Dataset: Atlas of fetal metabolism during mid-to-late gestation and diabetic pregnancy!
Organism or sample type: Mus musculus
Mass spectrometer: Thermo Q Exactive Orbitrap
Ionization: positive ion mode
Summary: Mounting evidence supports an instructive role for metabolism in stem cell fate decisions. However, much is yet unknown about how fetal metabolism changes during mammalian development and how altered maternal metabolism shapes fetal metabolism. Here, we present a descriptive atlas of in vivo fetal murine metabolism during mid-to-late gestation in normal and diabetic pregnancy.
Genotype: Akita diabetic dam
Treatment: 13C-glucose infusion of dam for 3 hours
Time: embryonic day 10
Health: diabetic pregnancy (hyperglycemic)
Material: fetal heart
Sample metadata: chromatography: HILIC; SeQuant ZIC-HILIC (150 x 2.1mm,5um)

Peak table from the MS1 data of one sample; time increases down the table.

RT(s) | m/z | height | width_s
1317 | 192.1232 | 3.9e3 | 14
1320 | 119.0399 | 1.2e5 | 346
1320 | 250.9941 | 5.5e4 | 320
1320 | 233.9676 | 2.5e4 | 323
1320 | 199.9802 | 1.3e4 | 302
1320 | 260.9431 | 6.8e3 | 256
1320 | 156.1384 | 3.9e3 | 38
1324 | 196.9670 | 1.7e4 | 338
1324 | 212.0689 | 4.8e3 | 52
1324 | 145.0860 | 4.2e3 | 24
1324 | 111.0808 | 3.9e3 | 45
1327 | 212.0911 | 7.0e4 | 42
1327 | 212.1311 | 2.9e4 | 55
1327 | 212.0154 | 2.3e4 | 62
1327 | 390.0125 | 4.6e3 | 139
1327 | 413.8843 | 4.2e3 | 73
1327 | 331.9442 | 3.9e3 | 24
1327 | 216.1960 | 3.7e3 | 70
1331 | 140.9972 | 2.2e4 | 262
1331 | 156.0028 | 1.6e4 | 292
1331 | 174.0134 | 9.4e3 | 274
1331 | 254.0635 | 5.9e3 | 248
1331 | 79.0405 | 5.0e3 | 87
1331 | 183.0273 | 4.1e3 | 66
1331 | 178.9930 | 4.0e3 | 69
1334 | 419.9150 | 1.1e4 | 295
1334 | 168.0438 | 1.0e4 | 281
1334 | 148.0605 | 5.7e3 | 342
1334 | 271.0902 | 5.2e3 | 227
1334 | 187.1441 | 3.9e3 | 28
1338 | 247.9830 | 2.0e4 | 299
1338 | 95.0401 | 1.4e4 | 231
1338 | 155.9902 | 8.4e3 | 324
1338 | 251.9933 | 5.7e3 | 281
1338 | 131.0816 | 4.0e3 | 41
1341 | 173.0170 | 4.2e4 | 281
1341 | 174.0010 | 4.1e4 | 310
1341 | 215.9736 | 2.4e4 | 324
1341 | 260.9973 | 1.7e4 | 310
1341 | 219.9711 | 1.5e4 | 299
